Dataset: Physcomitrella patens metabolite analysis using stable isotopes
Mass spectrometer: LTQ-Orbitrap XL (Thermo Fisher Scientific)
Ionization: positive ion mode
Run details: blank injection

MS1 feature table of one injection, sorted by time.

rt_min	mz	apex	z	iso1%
11.76	265.253	3.1e3	-	-
11.88	234.984	8.4e3	-	-
11.88	1081.609	4.4e3	-	-
11.88	111.968	4.0e3	-	-
11.88	182.981	4.0e3	-	-
11.88	186.952	3.3e3	-	-
11.88	578.756	3.2e3	-	-
11.88	228.038	3.2e3	-	-
11.88	536.220	3.0e3	-	-
11.88	239.201	3.0e3	-	-
11.88	327.123	2.9e3	-	-
12.04	182.081	8.1e3	-	-
12.04	422.326	3.3e3	-	-
12.08	1122.645	7.6e3	-	-
12.08	282.021	4.5e3	-	-
12.08	163.042	4.2e3	-	-
12.12	132.102	3.1e4	-	-
12.16	232.973	1.2e4	-	-
12.16	176.930	9.1e3	-	-
12.16	232.998	3.6e3	-	-
12.16	258.980	3.5e3	-	-
12.16	264.132	3.3e3	-	-
12.20	280.004	2.8e4	-	-
12.20	276.970	2.1e4	-	-
12.20	181.988	1.3e4	-	-
12.20	456.919	1.2e4	-	-
12.20	140.962	1.1e4	-	-
12.20	100.510	1.1e4	-	-
12.20	111.522	1.0e4	-	-
12.20	382.900	8.6e3	-	-
12.20	113.017	6.2e3	-	-
12.20	356.077	6.1e3	-	-
12.20	266.972	5.9e3	-	-
12.20	252.011	5.4e3	-	-
12.20	484.932	4.4e3	-	-
12.20	231.984	4.3e3	-	-
12.20	176.972	3.8e3	-	-
12.20	263.980	3.6e3	-	-
12.20	311.996	3.5e3	-	-
12.24	232.985	2.6e4	-	-
12.24	232.975	2.3e4	-	-
12.24	138.091	9.1e3	-	-
12.24	232.996	5.6e3	-	-
12.24	228.986	5.0e3	-	-
12.24	233.008	4.3e3	-	-
12.24	232.950	4.0e3	-	-
12.24	578.833	3.6e3	-	-
12.24	249.970	3.6e3	-	-
12.24	262.990	3.3e3	-	-
12.28	128.043	4.7e3	-	-
12.28	121.065	4.1e3	-	-
12.28	305.002	3.1e3	-	-
12.32	110.522	7.2e3	-	-
12.32	110.009	5.2e3	-	-
12.36	182.081	1.7e4	-	-
12.44	229.144	2.9e3	-	-
12.48	214.107	1.2e4	-	-
12.48	130.050	4.5e3	-	-
12.48	225.185	3.6e3	-	-
12.48	255.196	3.4e3	-	-
12.48	227.128	3.1e3	-	-
12.52	206.022	7.7e3	-	-
12.52	110.522	7.3e3	-	-
12.52	182.981	3.7e3	-	-
12.60	241.074	4.6e3	-	-
12.60	140.509	3.9e3	-	-
12.60	115.008	3.9e3	-	-
12.60	254.045	3.4e3	-	-
12.64	138.091	2.2e4	-	-
12.64	121.065	1.0e4	-	-
12.64	190.995	6.5e3	-	-
12.64	360.151	3.2e3	-	-
12.68	438.210	1.8e4	-	-
12.68	155.087	6.4e3	-	-
12.72	253.128	1.3e4	-	-
12.72	309.167	1.1e4	-	-
12.72	182.988	6.3e3	-	-
12.72	141.961	4.8e3	-	-
12.72	391.292	3.2e3	-	-
12.77	194.118	1.2e4	-	-
12.77	270.155	5.7e3	-	-
12.77	232.965	4.5e3	-	-
12.77	578.842	3.5e3	-	-
12.80	187.964	1.3e4	-	-
12.80	186.981	5.8e3	-	-
12.80	444.405	4.6e3	-	-
12.80	190.979	2.9e3	-	-
12.85	110.522	9.9e3	-	-
12.89	582.207	9.4e3	1	32
12.89	224.067	3.4e3	-	-
12.93	232.987	2.0e4	-	-
12.93	100.510	1.7e4	-	-
12.93	297.015	1.6e4	-	-
12.93	149.956	1.3e4	-	-
12.93	321.012	1.2e4	-	-
12.93	186.981	1.2e4	-	-
12.93	269.088	1.1e4	-	-
12.93	176.930	1.1e4	-	-
12.93	232.990	9.6e3	-	-
12.93	232.969	9.1e3	-	-
12.93	282.999	6.8e3	-	-
12.93	456.919	6.5e3	-	-
12.93	197.634	6.0e3	-	-
12.93	141.953	6.0e3	-	-
12.93	579.127	6.0e3	-	-
12.93	328.093	5.4e3	-	-
12.93	582.231	5.3e3	-	-
12.93	353.023	4.9e3	-	-
12.93	258.982	4.7e3	-	-
12.93	249.970	4.2e3	-	-
12.93	263.978	4.1e3	-	-
12.93	233.003	4.0e3	-	-
12.93	137.046	3.9e3	-	-
12.93	307.999	3.9e3	-	-
12.93	275.010	3.8e3	-	-
12.93	420.123	3.7e3	-	-
12.93	261.976	3.6e3	-	-
12.93	261.995	3.2e3	-	-
12.93	112.519	3.1e3	-	-
12.93	207.969	3.1e3	-	-
12.93	283.017	3.1e3	-	-
12.96	269.064	4.5e3	-	-
12.96	385.993	4.1e3	-	-
12.96	263.980	3.4e3	-	-
12.96	579.210	3.2e3	-	-
13.00	350.108	2.7e4	-	-
13.00	333.082	1.4e4	-	-
13.00	253.128	1.1e4	-	-
13.00	252.048	1.1e4	-	-
13.00	214.517	7.0e3	-	-
13.09	232.975	2.3e4	-	-
13.09	167.055	1.8e4	-	-
13.09	176.921	8.8e3	-	-
13.09	152.016	4.7e3	-	-
13.09	232.996	4.4e3	-	-
13.09	253.089	3.8e3	-	-
13.09	579.057	3.5e3	-	-
13.09	306.939	3.2e3	-	-
13.12	209.024	3.0e4	-	-
13.12	303.884	2.0e4	-	-
13.12	234.984	1.4e4	-	-
13.12	311.030	9.0e3	-	-
13.12	443.215	8.2e3	-	-
13.12	231.988	7.3e3	-	-
13.12	422.036	5.4e3	-	-
13.12	260.993	4.7e3	-	-
13.12	656.226	4.4e3	-	-
13.12	262.991	3.7e3	-	-
13.12	232.962	3.6e3	-	-
13.12	200.184	3.5e3	-	-
13.12	230.988	3.4e3	-	-
13.12	112.519	3.0e3	-	-
13.16	110.522	1.6e4	-	-
13.16	232.993	6.8e3	-	-
13.16	232.991	6.2e3	-	-
13.16	322.012	3.6e3	-	-
13.16	374.098	3.4e3	-	-
13.16	375.065	3.2e3	-	-
13.16	228.038	3.0e3	-	-
13.20	237.019	2.4e4	-	-
13.24	232.022	1.4e4	-	-
13.24	255.030	1.3e4	-	-
13.24	464.374	7.7e3	-	-
13.24	199.975	7.5e3	-	-
13.24	253.216	5.5e3	-	-
13.24	578.858	5.1e3	-	-
13.24	188.632	4.9e3	-	-
13.24	177.058	4.5e3	-	-
13.24	228.986	4.2e3	-	-
13.24	191.949	4.1e3	-	-
13.24	286.238	3.7e3	-	-
13.24	472.494	3.5e3	-	-
13.24	578.764	3.5e3	3	96
13.24	578.908	3.4e3	-	-
13.24	205.071	3.3e3	-	-
13.24	467.094	3.0e3	-	-
13.28	182.981	4.7e3	-	-
13.28	171.992	3.5e3	-	-
13.32	194.118	1.1e4	-	-
13.32	232.958	3.4e3	-	-
13.40	196.154	1.6e4	-	-
13.40	117.052	7.9e3	-	-
13.40	224.063	7.3e3	-	-
13.40	135.102	6.7e3	-	-
13.40	117.056	5.3e3	-	-
13.40	186.981	4.1e3	-	-
13.40	118.049	3.9e3	-	-
13.40	205.026	3.9e3	-	-
13.40	150.044	3.3e3	-	-
13.40	143.034	3.2e3	-	-
13.40	130.050	3.2e3	-	-
13.48	190.071	1.0e4	-	-
13.52	176.930	4.8e3	-	-
13.52	578.755	2.9e3	-	-
13.56	110.021	4.3e3	-	-
13.56	391.292	2.9e3	-	-
13.60	264.132	4.4e3	-	-
13.60	191.005	3.1e3	-	-
13.64	232.975	1.6e4	-	-
13.64	251.050	1.5e4	-	-
13.64	190.995	6.9e3	-	-
13.64	269.061	6.6e3	-	-
13.64	222.037	5.1e3	-	-
13.64	270.058	5.0e3	-	-
13.64	182.982	4.9e3	-	-
13.64	182.989	4.0e3	-	-
13.64	205.030	3.9e3	-	-
13.64	311.996	3.2e3	-	-
13.64	186.951	3.1e3	-	-
13.64	210.024	3.1e3	-	-
13.67	182.962	8.7e3	-	-
13.67	166.011	5.3e3	-	-
13.67	417.377	3.7e3	-	-
13.67	113.060	3.5e3	-	-
13.67	224.012	3.1e3	-	-
13.67	465.128	2.9e3	-	-
13.71	181.988	6.7e3	-	-
13.71	186.981	3.6e3	-	-
13.71	233.004	3.4e3	-	-
13.71	578.799	3.1e3	-	-
13.82	370.113	9.2e3	-	-
13.86	578.563	3.8e3	-	-
13.90	122.964	2.9e4	-	-
13.90	261.149	3.5e3	-	-
14.01	100.112	1.5e4	-	-
14.01	578.781	3.0e3	-	-
14.09	303.884	3.1e4	-	-
14.09	217.957	2.3e4	-	-
14.09	324.069	5.2e3	-	-
14.09	258.983	4.5e3	-	-
14.09	232.958	4.4e3	-	-
14.09	232.999	4.3e3	-	-
14.09	277.965	4.2e3	-	-
14.09	302.020	3.1e3	-	-
14.13	176.922	7.8e3	-	-
14.13	176.930	6.9e3	-	-
14.13	191.948	4.8e3	-	-
14.13	182.981	3.5e3	-	-
14.17	232.975	2.0e4	-	-
14.17	232.987	1.7e4	-	-
14.17	186.981	1.0e4	-	-
14.17	214.107	9.7e3	-	-
14.17	111.522	9.3e3	-	-
14.17	122.096	8.3e3	-	-
14.17	188.622	6.1e3	-	-
14.17	278.986	5.8e3	-	-
14.17	188.625	5.4e3	3	43
14.17	161.469	5.3e3	-	-
14.17	232.966	5.1e3	-	-
14.17	578.757	4.5e3	-	-
14.17	578.612	4.3e3	-	-
14.17	186.951	3.9e3	-	-
14.17	101.060	3.6e3	-	-
14.17	258.980	3.6e3	-	-
14.17	143.070	3.3e3	-	-
14.17	309.011	3.3e3	-	-
14.17	251.994	3.1e3	-	-
14.17	228.159	3.0e3	-	-
14.17	183.065	2.9e3	-	-
14.21	105.091	1.3e4	-	-
14.21	245.035	1.3e4	-	-
14.21	112.030	8.3e3	-	-
14.21	228.986	6.7e3	-	-
14.21	121.035	6.0e3	-	-
14.21	205.016	5.5e3	-	-
14.21	296.038	3.9e3	-	-
14.21	232.997	3.4e3	-	-
14.21	256.235	2.9e3	-	-
14.28	578.685	4.2e3	-	-
14.40	176.923	4.5e3	-	-
14.44	245.066	7.0e3	-	-
14.48	127.112	3.1e3	-	-
14.52	138.112	2.1e4	-	-
14.52	1121.641	2.0e4	-	-
14.52	103.075	1.3e4	-	-
14.52	372.319	1.2e4	-	-
14.52	111.522	6.5e3	-	-
14.52	228.986	6.2e3	-	-
14.52	197.635	6.0e3	-	-
14.52	188.627	5.8e3	-	-
14.52	578.730	5.5e3	-	-
14.52	578.717	5.3e3	-	-
14.52	166.144	5.1e3	-	-
14.52	111.968	4.4e3	-	-
14.52	578.752	4.3e3	-	-
14.52	282.021	4.3e3	-	-
14.52	578.805	4.0e3	-	-
14.52	188.646	4.0e3	-	-
14.52	283.225	3.6e3	-	-
14.52	1081.609	3.6e3	-	-
14.52	578.845	3.6e3	-	-
14.52	191.073	3.4e3	-	-
14.52	239.201	3.1e3	-	-
14.52	295.227	3.1e3	-	-
14.52	143.143	3.1e3	-	-
14.52	578.632	3.0e3	-	-
14.56	110.008	8.5e3	-	-
14.56	427.378	7.9e3	-	-
14.56	176.930	4.6e3	-	-
14.56	208.133	3.0e3	-	-
14.60	190.995	5.3e3	-	-
14.60	191.947	5.2e3	-	-
14.60	578.740	3.0e3	-	-
14.64	135.102	7.1e3	-	-
14.64	128.107	4.0e3	-	-
14.64	119.514	3.5e3	-	-
14.64	578.912	3.0e3	-	-
14.64	200.991	2.9e3	-	-
14.68	112.018	3.0e4	-	-
14.68	130.522	3.0e3	-	-
14.80	578.769	3.5e3	-	-
14.84	310.016	7.2e3	-	-
14.84	120.081	7.0e3	-	-
14.84	236.184	4.8e3	-	-
14.84	186.981	4.5e3	-	-
14.84	190.979	3.1e3	-	-
14.88	578.541	3.3e3	-	-
14.88	232.994	3.0e3	-	-
14.92	280.007	4.5e3	-	-
14.96	578.654	5.0e3	-	-
14.96	391.275	3.8e3	-	-
15.00	212.149	1.1e4	-	-
15.00	240.181	7.3e3	-	-
15.04	147.047	2.4e4	-	-
15.04	195.993	9.2e3	-	-
15.08	209.092	8.3e3	-	-
15.08	578.582	3.5e3	-	-
15.12	131.052	8.4e3	-	-
15.12	578.561	3.3e3	-	-
15.12	578.610	3.1e3	-	-
15.16	176.930	3.4e3	-	-
15.20	138.055	2.7e4	-	-
15.20	300.108	1.0e4	-	-
15.20	232.975	9.9e3	-	-
15.20	578.675	3.4e3	-	-
15.20	158.000	3.0e3	-	-
15.24	303.884	1.4e4	-	-
15.24	149.956	1.3e4	-	-
15.24	286.991	5.0e3	-	-
15.24	192.138	4.0e3	-	-
15.28	186.981	5.5e3	-	-
15.28	232.991	5.0e3	-	-
15.28	181.988	4.8e3	-	-
15.28	578.452	3.8e3	-	-
15.28	294.264	3.4e3	-	-
15.28	186.964	3.2e3	-	-
15.32	228.986	6.4e3	-	-
15.32	232.970	5.8e3	-	-
15.32	176.930	3.3e3	-	-
15.32	232.996	3.2e3	-	-
15.40	220.118	2.7e4	-	-
15.44	197.637	4.9e3	-	-
15.44	390.111	4.1e3	-	-
15.44	130.086	3.3e3	-	-
15.48	176.924	3.5e3	-	-
15.48	183.138	3.1e3	-	-
15.48	239.164	2.9e3	-	-
15.53	481.204	4.9e3	-	-
15.53	578.465	3.6e3	-	-
15.57	347.298	4.9e3	-	-
15.61	152.128	1.9e4	-	-
15.61	117.091	1.2e4	-	-
15.69	387.140	2.4e4	-	-
15.73	100.076	1.1e4	-	-
15.73	578.417	4.1e3	-	-
15.73	578.481	3.3e3	-	-
15.73	213.112	3.1e3	-	-
15.76	187.126	2.1e4	-	-
15.76	228.986	6.8e3	-	-
15.76	197.641	5.2e3	-	-
15.76	578.491	3.0e3	-	-
15.80	178.035	1.4e4	-	-
15.80	213.160	4.6e3	-	-
15.80	214.107	4.2e3	-	-
15.84	186.981	3.6e3	-	-
15.88	112.018	2.3e4	-	-
15.88	232.976	6.9e3	-	-
15.88	578.597	4.5e3	-	-
15.93	195.993	9.9e3	-	-
15.93	578.511	4.5e3	-	-
15.97	578.456	4.1e3	-	-
15.97	274.159	4.1e3	-	-
15.97	465.128	4.0e3	-	-
15.97	241.143	3.0e3	-	-
15.97	578.618	3.0e3	-	-
16.01	105.016	3.9e3	-	-
16.01	578.637	3.7e3	-	-
16.05	578.566	3.7e3	-	-
16.09	235.026	5.0e3	-	-
16.13	157.083	1.1e4	-	-
16.13	217.957	1.0e4	-	-
16.13	164.136	6.9e3	-	-
16.13	578.553	6.1e3	-	-
16.13	115.527	5.6e3	-	-
16.13	510.194	5.4e3	-	-
16.13	188.636	5.4e3	-	-
16.13	578.523	5.3e3	-	-
16.13	419.316	4.8e3	-	-
16.13	191.948	4.6e3	-	-
16.13	124.533	4.5e3	-	-
